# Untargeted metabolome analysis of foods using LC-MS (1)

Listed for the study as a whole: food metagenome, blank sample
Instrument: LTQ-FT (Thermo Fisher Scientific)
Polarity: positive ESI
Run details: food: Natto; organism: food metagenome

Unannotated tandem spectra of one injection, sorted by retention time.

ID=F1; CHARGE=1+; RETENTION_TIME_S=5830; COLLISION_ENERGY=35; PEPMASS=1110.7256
#MZ  Abund
1092.6628  117
1091.8804  81
1046.7156  999
1045.5854  251
1044.4486  72
1011.6045  69
1003.0085  58
997.6733  65
995.9619  152
865.5265  74
741.5441  151
656.4210  63
574.6093  85
442.3919  57
END

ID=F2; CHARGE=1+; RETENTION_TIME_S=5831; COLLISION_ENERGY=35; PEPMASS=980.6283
#MZ  Abund
962.5388  889
881.0790  72
849.3961  240
821.2922  123
803.2626  64
752.4979  107
681.2899  94
671.4376  160
653.4108  95
643.4243  999
582.4969  75
554.3469  132
451.0452  67
441.2307  67
END

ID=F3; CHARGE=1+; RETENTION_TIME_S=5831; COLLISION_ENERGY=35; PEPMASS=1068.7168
#MZ  Abund
912.5962  203
885.0593  518
731.6129  762
711.4284  760
699.6766  999
677.5380  327
608.4076  232
598.5905  216
596.1578  311
END

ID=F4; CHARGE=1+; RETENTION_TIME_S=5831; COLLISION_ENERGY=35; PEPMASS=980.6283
#MZ  Abund
963.6418  818
962.5884  491
850.5748  372
849.4413  263
822.6609  132
821.9982  113
752.3994  136
672.4875  255
671.4042  192
644.4006  531
643.4305  999
554.2569  158
536.1351  106
441.2576  162
END

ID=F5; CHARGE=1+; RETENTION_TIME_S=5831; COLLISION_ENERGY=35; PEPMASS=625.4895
#MZ  Abund
608.4903  94
485.4165  54
459.3868  24
455.3322  999
454.2706  669
440.4877  53
427.3338  494
426.2855  429
399.3832  57
398.4688  79
END

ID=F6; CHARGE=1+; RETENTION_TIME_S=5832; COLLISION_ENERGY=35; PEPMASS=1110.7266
#MZ  Abund
1095.9170  40
1092.5144  158
1074.2762  45
1046.6202  999
1045.7291  128
1044.6793  266
979.6533  56
838.2883  48
837.4717  37
738.2291  45
735.8030  41
692.8685  47
650.0398  36
496.7386  54
END

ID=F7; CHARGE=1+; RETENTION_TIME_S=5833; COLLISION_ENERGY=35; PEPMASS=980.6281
#MZ  Abund
963.5930  419
962.5917  623
881.5734  95
850.3702  208
849.2821  214
821.3923  322
682.4918  93
672.4825  218
671.5032  307
653.4926  149
644.4058  526
643.3577  999
512.3191  150
441.3218  191
END

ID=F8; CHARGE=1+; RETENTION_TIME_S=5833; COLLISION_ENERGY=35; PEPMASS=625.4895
#MZ  Abund
609.6298  21
608.4726  90
455.3652  882
454.2257  999
440.4875  41
427.2687  393
426.3177  598
399.3463  42
398.2764  48
END

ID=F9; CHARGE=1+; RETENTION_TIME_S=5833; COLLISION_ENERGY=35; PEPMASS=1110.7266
#MZ  Abund
1093.6049  731
1075.6204  92
1047.8525  999
1047.1195  342
1045.8884  221
1045.2294  159
980.5348  99
877.5068  147
839.3276  113
778.0879  97
720.5600  168
527.3890  208
468.1222  178
411.2790  99
END

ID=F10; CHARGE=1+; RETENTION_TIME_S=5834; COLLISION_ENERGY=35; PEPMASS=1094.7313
#MZ  Abund
1076.7451  999
1076.0786  176
1030.8856  618
1030.1230  318
909.5563  303
778.3627  165
739.4976  317
681.2955  618
667.3959  193
582.3231  660
564.3319  218
469.2386  481
441.3644  329
356.1586  168
END

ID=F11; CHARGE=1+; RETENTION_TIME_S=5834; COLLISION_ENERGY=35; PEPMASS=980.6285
#MZ  Abund
963.5419  999
962.5787  449
850.4725  279
849.5156  268
822.3760  187
752.4343  142
672.5447  311
671.4819  420
653.5034  134
644.3545  637
643.4066  955
554.3380  182
512.3052  161
441.3672  133
END

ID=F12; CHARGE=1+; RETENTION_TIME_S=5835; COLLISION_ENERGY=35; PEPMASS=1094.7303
#MZ  Abund
1076.6699  977
1030.6875  645
909.4860  253
891.1548  237
778.5549  227
739.4963  184
681.4470  999
667.3936  344
663.5616  161
582.2115  808
564.2736  337
469.2419  744
441.3426  248
356.0940  170
END

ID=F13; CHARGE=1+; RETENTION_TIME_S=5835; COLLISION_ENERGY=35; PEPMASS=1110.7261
#MZ  Abund
1092.3853  650
1074.6090  170
1066.9077  102
1046.7588  999
1044.7271  365
1012.1466  50
946.3855  58
943.2578  70
894.3684  84
866.2058  145
739.6521  57
737.3570  75
573.6077  39
494.5388  121
END

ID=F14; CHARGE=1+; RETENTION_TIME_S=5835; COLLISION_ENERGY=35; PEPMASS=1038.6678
#MZ  Abund
1020.6451  999
1019.7122  195
923.6027  274
907.3470  318
824.4749  199
810.5819  559
792.4509  166
711.5465  185
697.4224  379
687.4889  462
686.7527  243
685.5067  174
679.3245  225
669.5098  197
END

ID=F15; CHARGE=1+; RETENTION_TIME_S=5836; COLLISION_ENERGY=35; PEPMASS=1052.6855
#MZ  Abund
1035.6807  999
1034.6244  470
954.6809  264
938.3394  291
922.1938  221
905.6389  220
811.3151  261
702.4729  475
701.5665  934
700.9175  196
694.4716  250
683.3851  224
596.4482  308
483.1898  256
END

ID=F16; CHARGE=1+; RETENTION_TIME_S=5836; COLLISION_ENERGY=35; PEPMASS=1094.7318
#MZ  Abund
1076.6526  999
1030.7969  453
1029.6522  122
909.4889  203
778.4458  158
739.5818  231
681.3817  504
667.4420  103
663.2686  113
582.3436  545
564.1973  132
554.4234  101
469.2469  225
441.3756  217
END

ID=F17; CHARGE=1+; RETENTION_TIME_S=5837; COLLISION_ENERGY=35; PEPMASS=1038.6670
#MZ  Abund
1020.6226  999
923.6118  411
907.5973  251
906.6061  141
810.5045  660
711.4776  150
697.4108  602
687.4531  698
686.5239  152
679.4449  249
669.4629  207
586.3837  144
584.3250  186
566.2809  152
END

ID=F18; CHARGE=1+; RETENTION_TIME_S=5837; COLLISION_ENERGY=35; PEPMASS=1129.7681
#MZ  Abund
1111.5520  999
1110.7434  276
1070.7280  462
1043.6284  469
1011.8788  599
944.5354  271
937.6537  495
913.2145  290
889.6705  350
885.3884  471
878.9366  440
827.9875  481
724.7756  315
687.5279  499
END

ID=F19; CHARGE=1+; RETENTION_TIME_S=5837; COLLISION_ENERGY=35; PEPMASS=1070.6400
#MZ  Abund
1052.7277  847
1052.1218  172
1006.5679  320
988.5535  122
957.4896  235
939.4628  338
911.4863  75
842.4679  84
826.4579  82
719.4525  999
711.1144  78
701.4211  189
630.2931  124
517.1060  80
END

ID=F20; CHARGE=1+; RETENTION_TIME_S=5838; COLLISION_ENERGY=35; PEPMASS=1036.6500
#MZ  Abund
1018.5376  415
923.3048  101
905.4335  457
887.6823  72
695.2512  151
685.4923  999
677.8190  64
677.2030  326
667.7056  89
578.2500  152
572.5360  73
560.3434  81
554.3070  116
441.3827  106
END

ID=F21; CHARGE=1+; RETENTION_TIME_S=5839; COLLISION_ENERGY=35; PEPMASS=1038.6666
#MZ  Abund
1020.8232  999
1020.1782  454
923.3969  193
907.4784  176
905.2628  203
810.5126  685
697.3459  332
687.4014  566
686.3276  296
679.5481  214
678.5734  222
668.8470  165
586.4137  208
584.3038  195
END

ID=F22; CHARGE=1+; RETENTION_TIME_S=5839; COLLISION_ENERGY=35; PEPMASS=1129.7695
#MZ  Abund
1112.7284  217
1111.7737  288
1094.0607  999
967.0614  200
849.9802  560
616.3650  240
483.4575  405
431.5132  260
419.4055  120
304.9944  243
END

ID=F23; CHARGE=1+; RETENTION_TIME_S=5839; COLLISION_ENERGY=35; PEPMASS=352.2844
#MZ  Abund
334.2274  504
306.3387  568
268.1750  65
263.2892  999
254.3034  33
245.2769  602
242.1514  48
214.2058  38
185.9944  28
178.9945  44
175.0148  32
165.0565  33
155.9073  27
119.0859  25
END

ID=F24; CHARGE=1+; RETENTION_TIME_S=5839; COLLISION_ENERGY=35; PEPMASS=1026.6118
#MZ  Abund
1008.4260  594
990.4185  97
913.5044  250
895.3538  116
867.1569  70
798.4001  65
782.3026  94
703.4547  999
685.3481  147
667.4492  68
586.3134  81
572.3223  139
568.2861  52
441.2426  66
END

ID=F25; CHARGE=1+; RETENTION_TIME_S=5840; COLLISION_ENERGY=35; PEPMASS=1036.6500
#MZ  Abund
1018.5007  923
1000.3864  147
923.6907  115
905.3721  472
887.5798  111
792.3799  117
685.4588  999
677.3564  586
667.4526  102
596.2290  146
578.1600  396
554.3879  111
441.3528  224
437.0047  93
END

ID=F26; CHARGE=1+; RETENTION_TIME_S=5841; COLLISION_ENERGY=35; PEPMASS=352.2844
#MZ  Abund
334.2260  517
306.2835  539
296.0236  38
270.2904  40
268.2816  96
263.2555  999
242.1335  47
216.9969  29
214.1813  47
189.1564  49
179.0672  42
175.0932  35
165.1469  29
161.1195  38
END

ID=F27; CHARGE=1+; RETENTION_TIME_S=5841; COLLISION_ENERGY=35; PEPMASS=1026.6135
#MZ  Abund
1008.5569  549
990.4595  81
913.4697  248
895.2871  128
877.4926  88
867.2729  82
849.3715  100
782.4565  80
703.3676  999
685.4414  213
667.3715  104
586.2582  94
572.3691  83
459.2216  137
END

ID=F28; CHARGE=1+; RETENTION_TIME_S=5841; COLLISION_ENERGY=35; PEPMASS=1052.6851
#MZ  Abund
1036.7836  460
1035.9314  864
955.5774  281
925.6859  463
894.3258  349
841.4979  290
717.4970  272
703.4724  999
702.3303  652
686.4880  472
685.5759  305
684.5882  341
585.5499  475
522.1623  290
END

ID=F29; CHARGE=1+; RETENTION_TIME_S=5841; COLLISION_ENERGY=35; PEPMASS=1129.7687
#MZ  Abund
1111.4232  600
915.4584  551
872.6552  308
832.4969  242
798.3750  189
770.3506  422
672.8550  999
669.4269  766
573.3041  227
499.1713  232
484.0116  190
444.3543  297
417.1693  825
363.7099  560
END

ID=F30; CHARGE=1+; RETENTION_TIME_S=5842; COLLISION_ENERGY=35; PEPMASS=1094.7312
#MZ  Abund
1077.6996  999
1076.7815  549
1031.8008  135
1023.5089  135
910.8036  213
909.5358  240
739.7242  140
682.5450  156
681.3922  437
583.3758  150
582.4824  318
469.1837  270
441.4385  194
338.2287  137
END
